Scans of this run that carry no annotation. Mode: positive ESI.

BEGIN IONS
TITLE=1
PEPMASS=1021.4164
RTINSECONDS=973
69.0338 276
155.0702 847
241.1083 229
1019.4391 999
END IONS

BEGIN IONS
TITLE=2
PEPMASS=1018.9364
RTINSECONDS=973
69.0332 242
155.0704 999
241.1072 203
259.1183 108
END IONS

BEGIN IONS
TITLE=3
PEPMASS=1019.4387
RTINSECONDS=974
69.0334 264
155.0698 999
241.1058 216
1016.9619 86
END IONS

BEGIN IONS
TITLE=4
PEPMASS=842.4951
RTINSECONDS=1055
83.0858 30
121.1017 52
155.0102 133
311.2585 999
842.4919 513
END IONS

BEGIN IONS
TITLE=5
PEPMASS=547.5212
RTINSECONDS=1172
95.0849 40
210.1859 999
227.2121 160
547.5181 260
END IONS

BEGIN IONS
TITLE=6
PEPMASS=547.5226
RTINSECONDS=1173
95.0859 38
210.1850 999
227.2119 177
547.5180 256
END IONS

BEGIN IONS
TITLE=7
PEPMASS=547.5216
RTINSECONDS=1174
210.1853 999
227.2120 178
547.5195 227
END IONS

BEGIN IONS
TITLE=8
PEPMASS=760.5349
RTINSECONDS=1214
70.0649 121
115.0868 999
197.0807 54
760.5306 596
END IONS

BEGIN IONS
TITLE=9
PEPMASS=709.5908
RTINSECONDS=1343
70.0649 121
115.0865 999
141.0658 46
201.1224 43
END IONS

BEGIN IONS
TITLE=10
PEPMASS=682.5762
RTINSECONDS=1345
70.0647 110
115.0864 999
209.1901 35
323.2699 58
682.5723 652
END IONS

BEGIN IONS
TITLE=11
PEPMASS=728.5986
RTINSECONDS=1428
81.0699 33
115.0861 158
196.0965 999
728.5950 157
END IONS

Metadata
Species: Vibrio
Mass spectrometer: impact II
Study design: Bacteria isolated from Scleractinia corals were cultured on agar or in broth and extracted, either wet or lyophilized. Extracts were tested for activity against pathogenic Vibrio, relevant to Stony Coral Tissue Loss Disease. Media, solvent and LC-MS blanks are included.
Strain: Cn26-H1
Extract: Lyophilized
Medium: agar
Study: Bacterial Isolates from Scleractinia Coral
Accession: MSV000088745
